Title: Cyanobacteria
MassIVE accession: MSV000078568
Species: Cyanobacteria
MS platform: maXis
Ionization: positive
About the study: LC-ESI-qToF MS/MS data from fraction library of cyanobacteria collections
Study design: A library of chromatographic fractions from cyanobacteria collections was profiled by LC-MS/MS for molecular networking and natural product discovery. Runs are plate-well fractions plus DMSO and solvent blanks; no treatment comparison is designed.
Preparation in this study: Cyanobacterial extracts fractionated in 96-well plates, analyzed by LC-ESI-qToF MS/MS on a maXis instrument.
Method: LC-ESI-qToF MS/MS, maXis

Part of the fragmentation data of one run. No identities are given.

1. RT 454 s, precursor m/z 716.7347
mz = [133.105, 186.923, 316.231, 331.167, 369.297, 370.304, 377.168, 378.172, 505.249, 506.252]
y = [7.5, 7.9, 7.0, 16.4, 52.4, 15.6, 100.0, 23.2, 23.5, 8.9]

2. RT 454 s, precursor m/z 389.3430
mz = [181.126, 220.165, 221.170, 262.177, 307.222, 308.225, 311.254, 374.290, 385.788, 387.143]
y = [11.5, 10.0, 16.6, 10.4, 100.0, 28.2, 40.9, 10.0, 10.7, 13.2]

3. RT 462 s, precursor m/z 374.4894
mz = [166.091, 217.786, 221.143, 293.204, 294.219, 308.219, 311.261, 347.696, 352.678, 371.214]
y = [75.3, 64.9, 68.8, 71.4, 64.9, 100.0, 68.8, 74.0, 67.5, 78.0]

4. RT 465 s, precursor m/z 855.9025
mz = [265.138, 439.230, 440.230, 441.235, 681.381, 682.392, 811.497]
y = [5.1, 100.0, 34.9, 11.9, 9.7, 5.5, 4.8]

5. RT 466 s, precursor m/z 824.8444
mz = [95.084, 242.102, 279.174, 303.125, 336.180, 341.208, 519.182, 708.370, 709.398, 726.098]
y = [76.9, 93.8, 72.3, 72.3, 80.0, 76.9, 73.8, 98.4, 100.0, 75.4]

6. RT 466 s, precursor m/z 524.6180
mz = [178.075, 190.078, 251.098, 274.170, 296.202, 297.158, 318.187, 349.174, 474.514, 485.324]
y = [66.6, 61.7, 64.2, 100.0, 60.5, 85.1, 69.1, 65.4, 66.6, 64.2]

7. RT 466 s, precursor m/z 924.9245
mz = [150.102, 226.955, 439.226, 855.470, 856.471, 856.552, 857.470, 858.472, 922.015, 923.017]
y = [10.5, 11.2, 11.5, 90.7, 56.4, 12.2, 16.8, 10.8, 100.0, 33.6]

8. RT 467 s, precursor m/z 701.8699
mz = [144.136, 198.176, 220.931, 226.950, 444.159, 462.224, 484.001, 540.820, 547.224, 690.421]
y = [37.0, 33.3, 32.6, 100.0, 32.6, 44.9, 34.8, 42.7, 37.0, 32.6]

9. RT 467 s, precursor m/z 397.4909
mz = [171.103, 295.179, 322.160, 323.329, 337.279, 343.137, 353.280, 363.271, 395.237, 395.289]
y = [61.8, 60.5, 57.9, 61.8, 67.1, 59.2, 63.1, 72.4, 100.0, 61.8]

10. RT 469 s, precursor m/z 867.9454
mz = [226.949, 279.118, 283.161, 381.714, 486.205, 514.211, 675.864, 682.406, 683.385, 865.498]
y = [100.0, 60.2, 61.3, 59.2, 52.7, 59.2, 63.4, 71.0, 54.9, 63.4]

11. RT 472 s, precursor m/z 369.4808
mz = [93.910, 143.083, 144.065, 162.972, 179.037, 311.259, 353.123, 354.377, 367.241, 367.276]
y = [27.5, 25.8, 33.5, 25.8, 24.2, 34.6, 26.9, 28.6, 100.0, 48.4]

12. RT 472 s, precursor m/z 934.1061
mz = [93.077, 176.089, 220.133, 228.121, 431.139, 457.232, 478.314, 479.317, 480.321, 586.727]
y = [4.3, 5.1, 5.0, 11.7, 5.0, 4.4, 100.0, 37.7, 6.9, 5.2]

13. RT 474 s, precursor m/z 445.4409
mz = [253.066, 256.142, 266.834, 401.304, 406.707, 412.380, 413.217, 424.300, 427.285, 443.296]
y = [86.5, 79.7, 76.3, 74.6, 100.0, 88.1, 74.6, 79.7, 91.5, 76.3]

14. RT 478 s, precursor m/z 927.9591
mz = [259.106, 517.251, 522.283, 588.287, 589.291, 698.368, 716.373, 716.462, 717.377, 718.383]
y = [4.3, 4.6, 4.6, 14.9, 9.0, 7.4, 100.0, 5.0, 45.8, 9.6]

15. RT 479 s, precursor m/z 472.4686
mz = [141.108, 179.078, 210.060, 332.151, 366.148, 366.673, 367.172, 367.675, 375.655, 453.330]
y = [6.6, 7.1, 6.6, 6.6, 8.6, 100.0, 25.7, 16.9, 7.3, 8.5]

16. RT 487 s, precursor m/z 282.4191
mz = [95.082, 149.132, 156.135, 162.977, 206.119, 235.962, 247.237, 248.245, 265.252, 266.250]
y = [38.3, 35.7, 36.5, 25.2, 23.9, 23.5, 100.0, 43.9, 79.1, 26.1]

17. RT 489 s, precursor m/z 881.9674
mz = [288.923, 373.917, 470.272, 596.384, 608.895, 689.343, 696.422, 697.417, 809.502, 879.471]
y = [52.5, 34.1, 30.2, 39.1, 33.0, 34.1, 100.0, 48.0, 70.4, 35.2]

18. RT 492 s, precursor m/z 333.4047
mz = [57.950, 123.041, 212.081, 240.230, 247.072, 309.071, 313.264, 315.156, 331.223, 331.258]
y = [19.5, 21.8, 18.1, 14.8, 14.8, 16.2, 22.1, 16.2, 100.0, 20.7]

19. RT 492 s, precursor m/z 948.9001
mz = [121.105, 259.975, 463.277, 674.280, 747.325, 748.324, 886.428, 930.419, 931.426, 932.431]
y = [46.2, 41.7, 41.7, 58.3, 43.2, 49.2, 100.0, 84.1, 52.3, 44.7]

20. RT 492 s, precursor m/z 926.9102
mz = [500.241, 503.194, 663.327, 756.279, 757.290, 876.408, 878.399, 908.432, 922.000, 923.003]
y = [46.1, 51.1, 42.8, 76.7, 49.4, 69.4, 42.8, 100.0, 53.9, 41.7]

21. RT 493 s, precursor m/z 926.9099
mz = [281.130, 359.160, 409.193, 521.207, 657.299, 756.277, 794.344, 876.406, 908.430, 923.022]
y = [52.6, 58.9, 61.3, 75.1, 56.9, 54.1, 74.6, 100.0, 53.1, 56.5]

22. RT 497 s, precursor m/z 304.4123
mz = [167.103, 223.945, 226.948, 247.122, 265.999, 302.130]
y = [78.4, 80.4, 100.0, 72.5, 68.6, 84.3]

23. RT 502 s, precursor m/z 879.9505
mz = [226.949, 227.966, 467.251, 538.311, 539.310, 595.358, 694.410, 695.410, 807.483, 808.486]
y = [82.1, 45.2, 100.0, 46.5, 54.1, 46.5, 80.2, 64.3, 87.9, 52.2]

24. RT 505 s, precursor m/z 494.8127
mz = [226.961, 242.287, 276.233, 288.922, 298.181, 356.920, 374.206, 381.209, 450.999, 492.455]
y = [77.5, 82.2, 82.2, 100.0, 79.0, 93.6, 79.0, 72.6, 69.4, 72.6]

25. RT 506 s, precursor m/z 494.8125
mz = [154.124, 238.070, 242.282, 282.038, 390.696, 392.717, 420.260, 423.329, 478.349, 492.321]
y = [100.0, 94.6, 91.1, 85.7, 100.0, 92.9, 91.1, 89.3, 85.7, 100.0]

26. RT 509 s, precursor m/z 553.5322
mz = [161.096, 312.252, 339.040, 343.104, 352.940, 443.657, 478.328, 534.303, 551.357, 551.633]
y = [56.7, 54.4, 57.8, 54.4, 65.5, 52.2, 56.7, 64.4, 100.0, 62.2]

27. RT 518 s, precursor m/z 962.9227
mz = [226.947, 245.146, 339.421, 383.050, 430.917, 794.239, 863.356, 900.444, 944.419, 947.604]
y = [100.0, 28.5, 28.5, 27.2, 30.4, 27.8, 38.6, 41.7, 32.9, 38.0]

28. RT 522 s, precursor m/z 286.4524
mz = [72.960, 77.985, 209.072, 209.789, 234.928, 268.159, 269.297, 272.904, 283.226, 284.331]
y = [74.2, 75.8, 87.1, 83.9, 79.1, 74.2, 100.0, 77.4, 83.9, 88.8]

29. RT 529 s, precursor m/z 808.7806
mz = [224.088, 226.952, 447.217, 522.160, 651.268, 652.266, 696.281, 740.256, 744.479, 762.328]
y = [58.1, 68.8, 59.2, 59.2, 60.2, 72.0, 74.2, 60.2, 62.4, 100.0]

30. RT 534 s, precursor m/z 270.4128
mz = [114.082, 141.074, 154.968, 186.176, 208.135, 227.154, 231.206, 232.883, 250.140, 251.183]
y = [75.0, 100.0, 75.0, 89.7, 80.9, 91.2, 75.0, 66.2, 79.4, 72.0]

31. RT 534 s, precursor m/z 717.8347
mz = [159.951, 185.162, 214.120, 250.184, 328.242, 363.185, 399.297, 491.352, 515.914, 647.365]
y = [90.7, 96.3, 100.0, 81.5, 88.9, 81.5, 81.5, 92.6, 98.1, 88.9]

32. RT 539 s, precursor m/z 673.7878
mz = [226.956, 358.219, 367.280, 384.203, 417.943, 505.165, 560.891, 667.033, 670.508, 671.431]
y = [85.7, 100.0, 65.1, 77.8, 66.7, 66.7, 66.7, 65.1, 69.9, 69.9]

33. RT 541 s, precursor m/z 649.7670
mz = [207.120, 216.921, 236.134, 240.205, 248.137, 304.280, 319.230, 646.560, 647.437, 647.492]
y = [41.8, 39.1, 42.8, 48.2, 40.9, 50.9, 47.3, 47.3, 100.0, 60.0]

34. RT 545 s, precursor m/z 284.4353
mz = [155.109, 172.169, 177.096, 193.155, 197.054, 212.083, 253.126, 268.155, 281.171, 282.275]
y = [87.7, 73.8, 72.3, 78.4, 86.1, 76.9, 100.0, 86.1, 98.4, 90.7]

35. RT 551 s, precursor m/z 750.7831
mz = [304.968, 477.274, 521.388, 653.303, 709.381, 710.383, 710.474, 711.381, 712.382, 747.844]
y = [8.4, 7.5, 8.0, 7.9, 100.0, 52.0, 7.5, 68.2, 12.6, 9.4]

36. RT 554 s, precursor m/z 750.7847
mz = [193.053, 226.951, 392.875, 395.271, 481.309, 693.350, 709.381, 710.385, 711.381, 712.378]
y = [6.7, 7.5, 6.3, 8.6, 6.1, 7.3, 100.0, 39.9, 45.4, 22.7]

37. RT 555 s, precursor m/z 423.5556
mz = [109.103, 158.961, 256.222, 288.918, 313.199, 342.154, 353.090, 370.823, 378.809, 407.329]
y = [43.9, 33.8, 31.7, 100.0, 34.5, 32.4, 36.7, 41.7, 32.4, 32.4]

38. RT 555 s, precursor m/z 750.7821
mz = [226.953, 339.128, 693.345, 709.382, 710.172, 710.385, 710.581, 711.382, 712.378, 713.386]
y = [16.9, 9.2, 15.2, 100.0, 9.0, 52.4, 8.7, 91.8, 25.0, 11.4]

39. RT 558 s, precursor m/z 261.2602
mz = [135.047, 156.918, 203.020, 203.130, 208.138, 221.979, 238.164, 245.168, 259.126, 259.283]
y = [56.0, 69.0, 51.2, 100.0, 52.4, 51.2, 53.6, 50.0, 59.5, 57.1]

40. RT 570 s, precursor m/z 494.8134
mz = [226.950, 235.126, 242.283, 288.924, 302.090, 362.925, 412.990, 439.508, 492.287, 492.546]
y = [100.0, 23.0, 34.6, 27.8, 28.5, 29.8, 17.2, 18.4, 46.3, 17.5]

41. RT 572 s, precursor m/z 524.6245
mz = [158.958, 244.131, 263.167, 349.248, 355.163, 410.842, 447.196, 463.675, 521.905, 522.596]
y = [10.9, 13.0, 10.0, 12.8, 11.3, 11.1, 9.4, 9.4, 9.6, 100.0]

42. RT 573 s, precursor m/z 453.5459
mz = [270.889, 279.224, 324.224, 380.949, 385.229, 420.024, 427.815, 432.764, 439.195, 451.253]
y = [64.8, 70.4, 85.9, 66.2, 100.0, 77.4, 70.4, 71.8, 77.4, 73.2]

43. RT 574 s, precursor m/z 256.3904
mz = [135.082, 152.103, 156.882, 159.067, 161.131, 184.129, 219.101, 233.057, 233.895, 254.065]
y = [75.4, 100.0, 68.9, 70.5, 70.5, 75.4, 82.0, 73.8, 82.0, 85.2]

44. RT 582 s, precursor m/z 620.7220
mz = [210.121, 226.948, 300.888, 362.927, 404.821, 430.908, 488.881, 617.418, 617.478, 618.427]
y = [48.9, 100.0, 33.3, 43.3, 33.3, 32.6, 35.5, 43.3, 38.3, 92.9]

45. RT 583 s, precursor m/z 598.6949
mz = [165.077, 226.115, 226.948, 235.126, 326.136, 349.133, 371.214, 382.862, 444.872, 595.866]
y = [43.6, 33.1, 100.0, 34.6, 36.8, 30.8, 35.3, 45.9, 33.1, 35.3]

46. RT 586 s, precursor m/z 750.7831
mz = [226.945, 631.520, 693.357, 695.353, 709.380, 710.382, 711.379, 712.381, 713.380, 746.842]
y = [2.6, 1.8, 4.4, 2.0, 100.0, 42.7, 57.7, 23.0, 2.7, 1.9]

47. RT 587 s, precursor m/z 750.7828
mz = [226.946, 441.293, 519.382, 693.351, 709.381, 710.383, 711.379, 712.383, 713.388, 746.862]
y = [2.3, 2.9, 2.3, 4.0, 100.0, 47.0, 51.8, 20.4, 3.2, 2.6]

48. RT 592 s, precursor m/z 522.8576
mz = [94.059, 161.108, 184.889, 227.182, 249.915, 422.981, 436.494, 490.995, 520.573, 521.351]
y = [61.2, 54.1, 94.1, 61.2, 55.3, 51.8, 64.7, 51.8, 100.0, 52.9]

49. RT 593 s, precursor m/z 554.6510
mz = [166.086, 202.060, 226.949, 309.194, 417.241, 517.836, 551.342, 551.395, 552.397, 552.576]
y = [77.2, 57.0, 88.6, 65.8, 91.1, 64.6, 83.5, 68.3, 100.0, 63.3]

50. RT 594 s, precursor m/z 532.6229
mz = [141.126, 166.091, 233.165, 308.141, 395.933, 421.240, 521.368, 521.869, 529.365, 529.872]
y = [77.0, 98.4, 77.0, 85.2, 95.1, 75.4, 100.0, 77.0, 93.4, 85.2]

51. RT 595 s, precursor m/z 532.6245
mz = [158.966, 226.950, 362.927, 395.232, 430.907, 489.806, 521.363, 529.875, 530.380, 530.541]
y = [41.5, 100.0, 56.3, 63.4, 45.1, 43.0, 66.2, 92.2, 56.3, 42.2]

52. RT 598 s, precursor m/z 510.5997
mz = [158.964, 226.953, 306.898, 362.309, 373.237, 444.864, 445.007, 499.348, 507.801, 508.582]
y = [20.2, 54.8, 21.2, 18.4, 17.3, 20.5, 18.7, 32.2, 28.3, 100.0]

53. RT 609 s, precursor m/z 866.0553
mz = [158.964, 226.949, 413.201, 430.911, 443.342, 458.796, 488.868, 566.876, 592.743, 733.844]
y = [67.5, 100.0, 36.3, 29.9, 28.7, 35.0, 29.9, 28.7, 31.2, 29.9]

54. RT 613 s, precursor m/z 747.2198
mz = [226.951, 242.936, 494.552, 653.317, 693.330, 694.356, 709.380, 709.534, 710.382, 711.376]
y = [3.1, 3.5, 5.6, 4.2, 4.7, 4.6, 100.0, 3.7, 39.7, 20.8]

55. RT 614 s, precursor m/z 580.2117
mz = [158.956, 243.179, 252.863, 272.703, 284.210, 374.884, 390.932, 442.870, 450.260, 578.375]
y = [88.3, 86.3, 86.3, 86.3, 88.3, 88.3, 100.0, 98.1, 98.1, 90.2]

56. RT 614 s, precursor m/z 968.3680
mz = [226.950, 362.921, 400.208, 494.562, 495.297, 495.342, 495.566, 496.303, 496.578, 762.827]
y = [22.3, 6.5, 4.9, 100.0, 31.9, 8.1, 44.2, 8.6, 7.0, 4.7]

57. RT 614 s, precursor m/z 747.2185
mz = [276.150, 456.842, 642.422, 653.312, 693.352, 694.356, 695.352, 709.379, 710.386, 711.373]
y = [3.0, 2.9, 3.0, 2.9, 3.8, 2.9, 5.9, 100.0, 33.5, 25.3]

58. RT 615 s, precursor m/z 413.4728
mz = [171.001, 214.247, 217.765, 259.125, 301.137, 343.221, 371.161, 410.469, 411.306, 411.474]
y = [36.7, 35.9, 35.1, 32.8, 52.7, 38.9, 32.1, 93.9, 46.6, 100.0]

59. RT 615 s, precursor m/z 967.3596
mz = [226.948, 317.126, 494.562, 495.299, 495.568, 496.308, 496.568, 760.827, 794.618, 867.787]
y = [8.5, 5.7, 100.0, 25.6, 35.1, 5.8, 13.3, 7.6, 6.0, 6.0]

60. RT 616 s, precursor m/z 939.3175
mz = [226.950, 396.879, 397.216, 430.915, 466.532, 467.537, 468.535, 803.854, 804.622, 856.098]
y = [34.1, 9.3, 8.7, 9.9, 100.0, 47.3, 15.7, 8.9, 10.2, 9.7]

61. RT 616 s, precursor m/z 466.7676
mz = [242.281, 329.236, 357.145, 397.931, 399.214, 400.798, 408.341, 463.260, 463.775, 465.241]
y = [67.1, 100.0, 94.5, 82.2, 79.4, 68.5, 71.2, 71.2, 84.9, 68.5]

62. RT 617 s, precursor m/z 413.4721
mz = [49.997, 177.126, 185.167, 301.141, 353.206, 371.158, 373.187, 410.470, 411.302, 411.475]
y = [31.7, 29.3, 28.7, 49.4, 28.1, 53.1, 28.1, 100.0, 27.4, 76.8]

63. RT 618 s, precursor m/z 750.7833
mz = [226.950, 413.258, 693.339, 709.380, 710.383, 711.380, 712.381, 713.386, 714.387, 746.855]
y = [7.5, 4.0, 4.1, 100.0, 39.2, 54.5, 26.5, 6.0, 4.0, 3.2]

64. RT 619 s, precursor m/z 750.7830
mz = [226.950, 693.351, 694.352, 709.380, 710.383, 711.380, 712.383, 713.391, 746.848, 747.854]
y = [3.1, 4.6, 4.2, 100.0, 36.4, 50.8, 24.4, 3.2, 3.0, 4.1]

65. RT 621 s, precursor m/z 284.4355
mz = [97.103, 117.012, 133.098, 156.184, 157.977, 202.867, 216.974, 268.308, 275.721, 282.284]
y = [51.9, 50.0, 46.1, 51.0, 47.1, 45.2, 47.1, 48.1, 53.8, 100.0]

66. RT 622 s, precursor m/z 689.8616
mz = [158.966, 226.945, 265.963, 285.816, 290.172, 301.202, 318.872, 686.428, 687.381, 687.496]
y = [46.2, 62.4, 46.2, 51.6, 47.3, 49.4, 52.7, 100.0, 62.4, 49.4]

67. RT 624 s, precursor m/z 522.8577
mz = [184.888, 219.121, 240.273, 320.858, 388.846, 416.476, 456.132, 481.280, 482.283, 520.584]
y = [79.1, 47.0, 42.6, 40.0, 57.4, 38.3, 46.1, 100.0, 93.1, 95.7]

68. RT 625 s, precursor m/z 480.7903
mz = [190.905, 228.275, 242.285, 326.906, 398.411, 411.132, 434.127, 451.798, 478.400, 478.453]
y = [72.0, 70.2, 89.5, 82.5, 68.4, 100.0, 79.0, 73.7, 70.2, 89.5]

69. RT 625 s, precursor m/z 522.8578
mz = [59.033, 143.066, 235.019, 288.918, 299.178, 320.857, 443.865, 481.280, 481.330, 520.585]
y = [40.7, 32.8, 35.0, 33.6, 38.6, 53.5, 33.6, 100.0, 50.0, 83.6]

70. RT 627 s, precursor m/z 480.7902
mz = [158.964, 226.946, 242.282, 246.897, 270.309, 364.889, 413.702, 437.088, 478.274, 478.331]
y = [51.2, 100.0, 58.5, 56.1, 57.3, 51.2, 58.5, 86.6, 52.4, 79.3]

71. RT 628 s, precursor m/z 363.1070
mz = [129.014, 129.988, 158.962, 226.951, 227.956, 228.955, 252.870, 258.130, 297.169, 347.166]
y = [5.8, 7.9, 59.9, 100.0, 10.1, 6.1, 10.3, 6.1, 7.6, 6.8]

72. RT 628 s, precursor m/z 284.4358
mz = [113.936, 202.870, 207.132, 216.915, 217.076, 249.898, 251.123, 269.186, 279.910, 282.275]
y = [48.1, 46.8, 59.5, 100.0, 62.0, 53.1, 44.3, 54.4, 44.3, 64.5]

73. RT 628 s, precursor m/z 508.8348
mz = [142.064, 232.130, 254.302, 256.305, 306.894, 308.883, 372.189, 419.221, 439.149, 507.326]
y = [67.1, 77.1, 80.0, 74.3, 100.0, 68.6, 75.7, 84.3, 74.3, 84.3]

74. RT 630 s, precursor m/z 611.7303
mz = [226.945, 294.942, 307.185, 338.941, 431.921, 446.890, 577.383, 577.841, 582.399, 608.748]
y = [100.0, 41.2, 58.2, 47.5, 35.5, 51.1, 41.8, 39.0, 35.5, 37.6]

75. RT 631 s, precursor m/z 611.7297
mz = [158.962, 214.161, 293.125, 430.911, 441.263, 444.867, 551.736, 580.858, 589.401, 609.456]
y = [85.4, 70.8, 63.4, 57.3, 51.2, 65.9, 57.3, 53.7, 61.0, 100.0]

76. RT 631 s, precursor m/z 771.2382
mz = [158.966, 214.166, 226.950, 294.933, 362.923, 430.916, 498.907, 499.905, 566.891, 702.858]
y = [18.1, 14.3, 100.0, 14.5, 57.3, 13.9, 30.4, 16.8, 14.3, 15.7]

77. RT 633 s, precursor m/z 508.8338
mz = [158.964, 224.959, 226.948, 270.306, 282.278, 306.893, 371.153, 439.150, 464.550, 506.435]
y = [63.7, 55.0, 90.0, 57.5, 55.0, 66.3, 70.0, 100.0, 62.5, 55.0]

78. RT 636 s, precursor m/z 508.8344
mz = [308.892, 319.053, 336.009, 423.165, 451.785, 464.425, 466.494, 492.547, 507.139, 507.324]
y = [44.5, 43.5, 47.2, 43.5, 41.7, 40.7, 40.7, 44.5, 40.7, 100.0]

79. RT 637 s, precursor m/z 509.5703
mz = [111.120, 158.966, 226.949, 238.903, 270.320, 439.135, 466.489, 486.812, 507.316, 507.789]
y = [36.5, 32.8, 100.0, 35.0, 40.9, 49.6, 51.1, 34.3, 84.6, 38.7]

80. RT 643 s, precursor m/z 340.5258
mz = [184.091, 190.899, 199.182, 210.178, 259.189, 259.952, 322.321, 338.131, 338.187, 338.336]
y = [28.9, 32.6, 28.1, 29.6, 29.6, 28.1, 34.1, 28.9, 64.4, 100.0]

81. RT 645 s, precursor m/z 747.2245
mz = [226.948, 243.945, 267.149, 430.917, 540.923, 693.344, 709.381, 710.381, 711.379, 745.422]
y = [17.1, 9.2, 9.1, 12.0, 10.6, 12.9, 100.0, 37.9, 22.2, 10.8]

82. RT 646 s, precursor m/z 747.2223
mz = [200.949, 226.950, 475.442, 513.860, 664.440, 693.351, 709.378, 710.382, 711.379, 744.831]
y = [10.2, 9.0, 8.2, 7.8, 7.8, 9.1, 100.0, 36.6, 24.0, 13.0]

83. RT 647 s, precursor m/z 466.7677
mz = [158.958, 226.949, 240.272, 242.283, 270.322, 456.910, 463.277, 464.471, 465.185, 465.247]
y = [48.5, 100.0, 58.8, 40.0, 29.7, 28.5, 27.9, 40.0, 35.2, 40.6]

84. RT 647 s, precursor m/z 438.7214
mz = [132.988, 195.101, 270.310, 306.893, 336.315, 355.119, 371.161, 372.169, 436.390, 436.490]
y = [51.6, 60.2, 48.4, 48.4, 45.2, 50.5, 100.0, 55.9, 45.2, 47.3]

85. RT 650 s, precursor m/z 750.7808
mz = [226.949, 494.561, 498.895, 709.378, 710.385, 711.378, 712.379, 746.844, 747.843, 748.849]
y = [23.8, 9.4, 7.1, 100.0, 37.3, 48.0, 30.7, 11.7, 7.7, 9.2]

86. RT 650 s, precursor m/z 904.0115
mz = [226.949, 362.924, 430.908, 546.216, 605.247, 606.244, 624.267, 702.866, 770.851, 838.837]
y = [100.0, 14.8, 18.5, 13.4, 24.8, 19.0, 16.9, 14.3, 16.0, 13.7]

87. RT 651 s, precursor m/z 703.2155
mz = [158.963, 226.950, 294.935, 362.922, 363.920, 430.915, 498.898, 566.884, 634.874, 701.397]
y = [27.3, 61.2, 10.3, 56.1, 13.3, 100.0, 35.3, 30.2, 14.8, 14.4]

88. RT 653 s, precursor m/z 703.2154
mz = [158.962, 226.950, 227.949, 294.933, 362.924, 363.929, 430.914, 431.918, 498.897, 566.891]
y = [28.7, 65.2, 11.2, 9.2, 38.7, 9.6, 100.0, 13.2, 24.8, 13.6]

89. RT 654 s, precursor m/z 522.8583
mz = [184.892, 235.128, 255.280, 320.864, 336.746, 385.905, 388.856, 456.832, 480.516, 489.308]
y = [72.8, 39.2, 39.2, 50.4, 47.2, 40.8, 56.0, 96.0, 100.0, 38.4]

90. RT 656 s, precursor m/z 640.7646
mz = [226.947, 231.197, 430.912, 439.146, 447.306, 583.469, 606.404, 611.418, 638.462, 638.967]
y = [76.1, 53.4, 57.9, 98.9, 62.5, 57.9, 57.9, 100.0, 92.1, 79.6]

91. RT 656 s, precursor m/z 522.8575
mz = [255.096, 269.290, 270.313, 278.962, 388.850, 480.506, 481.360, 481.514, 516.452, 520.582]
y = [67.1, 63.3, 87.3, 70.9, 76.0, 100.0, 65.8, 82.3, 64.5, 77.2]

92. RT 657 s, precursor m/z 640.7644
mz = [226.948, 306.914, 336.915, 371.162, 439.144, 611.433, 635.955, 638.461, 638.607, 638.981]
y = [67.6, 54.7, 75.0, 85.2, 57.4, 58.3, 63.0, 100.0, 57.4, 84.3]

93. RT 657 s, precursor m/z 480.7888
mz = [102.088, 188.106, 228.231, 228.275, 242.279, 243.924, 256.265, 441.297, 447.071, 479.273]
y = [44.0, 45.7, 59.5, 50.9, 87.1, 45.7, 69.0, 100.0, 44.0, 57.8]

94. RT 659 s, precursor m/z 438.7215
mz = [242.279, 284.305, 288.923, 297.365, 303.760, 315.941, 343.388, 371.159, 372.165, 406.218]
y = [77.6, 42.4, 45.6, 40.8, 39.2, 50.4, 36.8, 100.0, 45.6, 40.8]

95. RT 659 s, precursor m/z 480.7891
mz = [158.956, 162.082, 228.230, 229.232, 242.289, 256.262, 274.148, 364.893, 366.663, 378.329]
y = [34.2, 30.3, 81.2, 58.1, 30.3, 100.0, 29.7, 27.7, 34.2, 29.0]

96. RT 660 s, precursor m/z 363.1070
mz = [158.962, 226.949, 227.953, 231.007, 252.876, 284.298, 284.348, 296.870, 345.167, 361.238]
y = [46.7, 100.0, 6.1, 4.3, 4.7, 4.3, 4.6, 4.7, 5.5, 5.1]

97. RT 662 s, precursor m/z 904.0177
mz = [226.950, 362.925, 430.917, 498.902, 566.890, 605.241, 606.262, 634.865, 702.862, 770.855]
y = [100.0, 31.0, 22.8, 27.4, 18.5, 26.7, 16.6, 18.7, 21.8, 23.3]

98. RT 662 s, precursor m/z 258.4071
mz = [113.062, 135.054, 140.106, 172.034, 180.989, 188.978, 219.097, 256.120, 256.276, 256.289]
y = [85.3, 83.6, 80.4, 59.0, 57.4, 55.8, 100.0, 72.2, 67.2, 52.5]

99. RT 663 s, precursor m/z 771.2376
mz = [158.964, 226.949, 294.937, 362.925, 430.914, 498.900, 566.892, 634.879, 635.904, 702.862]
y = [47.1, 93.8, 16.9, 54.6, 51.3, 100.0, 37.3, 27.9, 12.9, 18.3]

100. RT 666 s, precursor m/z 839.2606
mz = [158.962, 226.950, 294.939, 362.926, 430.916, 448.941, 566.888, 634.887, 702.867, 770.865]
y = [27.2, 100.0, 24.3, 42.4, 22.6, 12.7, 45.6, 22.4, 46.8, 20.3]

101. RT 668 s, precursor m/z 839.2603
mz = [158.962, 226.950, 227.951, 294.937, 362.925, 430.910, 566.887, 634.872, 702.869, 770.866]
y = [20.6, 100.0, 12.4, 19.3, 21.1, 18.6, 33.2, 21.8, 20.6, 15.8]

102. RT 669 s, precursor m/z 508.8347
mz = [171.109, 226.950, 383.112, 439.153, 441.290, 453.788, 502.496, 506.564, 507.309, 507.329]
y = [36.1, 42.3, 31.4, 85.6, 43.8, 34.0, 30.9, 43.3, 62.4, 100.0]

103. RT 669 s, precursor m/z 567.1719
mz = [158.962, 226.951, 228.953, 281.307, 294.938, 362.926, 363.933, 430.914, 465.521, 498.899]
y = [31.7, 100.0, 14.0, 8.5, 38.5, 79.5, 14.5, 51.3, 8.8, 13.6]

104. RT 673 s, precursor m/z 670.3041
mz = [197.997, 201.148, 226.950, 341.080, 362.923, 430.909, 447.900, 498.899, 634.876, 667.495]
y = [30.4, 32.3, 100.0, 32.3, 82.0, 77.7, 29.8, 72.7, 47.9, 34.2]

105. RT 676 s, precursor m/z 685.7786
mz = [146.123, 226.950, 249.146, 346.798, 362.921, 390.885, 453.351, 608.880, 634.893, 683.428]
y = [30.8, 86.8, 30.8, 32.1, 81.8, 32.7, 32.7, 30.8, 30.8, 100.0]

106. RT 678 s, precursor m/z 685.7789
mz = [159.961, 226.947, 243.944, 254.282, 362.925, 378.898, 430.910, 635.884, 682.391, 683.431]
y = [29.3, 59.7, 21.2, 18.1, 21.2, 24.6, 29.7, 19.4, 19.4, 100.0]

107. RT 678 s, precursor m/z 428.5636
mz = [90.978, 121.100, 158.962, 226.949, 227.956, 231.085, 275.344, 362.924, 385.180, 426.289]
y = [6.1, 8.3, 11.4, 100.0, 5.7, 5.4, 8.6, 7.2, 5.7, 8.4]

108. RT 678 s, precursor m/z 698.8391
mz = [158.960, 180.072, 203.150, 226.949, 362.921, 430.913, 498.895, 566.894, 669.465, 695.542]
y = [37.8, 9.2, 9.4, 100.0, 23.9, 31.1, 10.0, 16.4, 14.6, 9.0]

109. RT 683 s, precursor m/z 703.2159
mz = [158.964, 226.949, 362.925, 430.914, 431.919, 498.899, 566.887, 634.886, 669.463, 701.389]
y = [17.8, 74.8, 45.1, 100.0, 14.7, 29.5, 45.5, 12.1, 17.1, 22.2]

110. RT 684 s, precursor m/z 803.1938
mz = [158.964, 226.951, 294.940, 362.925, 430.909, 438.525, 498.907, 599.822, 634.891, 801.570]
y = [28.9, 100.0, 11.7, 23.1, 19.9, 10.1, 18.2, 11.0, 12.1, 13.2]

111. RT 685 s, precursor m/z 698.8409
mz = [158.962, 226.950, 294.934, 362.923, 427.272, 430.910, 498.896, 566.885, 634.877, 696.314]
y = [18.5, 100.0, 10.6, 26.3, 8.5, 57.6, 22.7, 41.7, 15.7, 8.5]

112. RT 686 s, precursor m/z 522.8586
mz = [182.892, 184.910, 216.918, 254.286, 266.109, 270.314, 293.302, 322.346, 378.332, 520.582]
y = [67.1, 69.9, 60.3, 67.1, 65.8, 100.0, 65.8, 65.8, 69.9, 84.9]

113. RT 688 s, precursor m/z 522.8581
mz = [184.887, 226.950, 252.876, 301.168, 326.352, 340.358, 405.829, 519.572, 520.535, 520.573]
y = [83.8, 89.9, 54.6, 46.5, 50.5, 100.0, 51.5, 53.5, 72.7, 56.5]

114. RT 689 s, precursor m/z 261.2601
mz = [107.090, 133.068, 147.114, 178.984, 182.126, 189.985, 219.101, 234.093, 235.184, 259.036]
y = [98.0, 83.6, 83.6, 100.0, 79.6, 81.6, 73.4, 71.4, 77.5, 98.0]

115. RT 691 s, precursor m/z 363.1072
mz = [90.974, 135.056, 156.953, 158.963, 226.951, 227.953, 228.953, 360.253, 361.148, 361.276]
y = [6.3, 4.9, 4.7, 73.9, 100.0, 8.8, 5.7, 4.5, 6.9, 4.4]

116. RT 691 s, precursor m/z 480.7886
mz = [137.080, 228.230, 228.265, 254.290, 277.910, 294.196, 371.157, 423.224, 442.397, 478.197]
y = [66.7, 68.3, 95.3, 84.1, 100.0, 82.6, 66.7, 68.3, 74.6, 73.1]

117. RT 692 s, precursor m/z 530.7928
mz = [66.042, 158.961, 193.011, 226.950, 254.289, 461.194, 502.547, 527.562, 528.413, 528.554]
y = [21.2, 88.7, 23.6, 100.0, 23.1, 22.6, 21.7, 28.8, 28.3, 29.2]

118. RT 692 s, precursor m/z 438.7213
mz = [186.230, 214.257, 226.958, 233.074, 242.281, 243.749, 341.249, 371.165, 372.161, 391.700]
y = [38.1, 47.4, 36.4, 45.8, 79.7, 34.7, 34.7, 100.0, 36.4, 33.9]
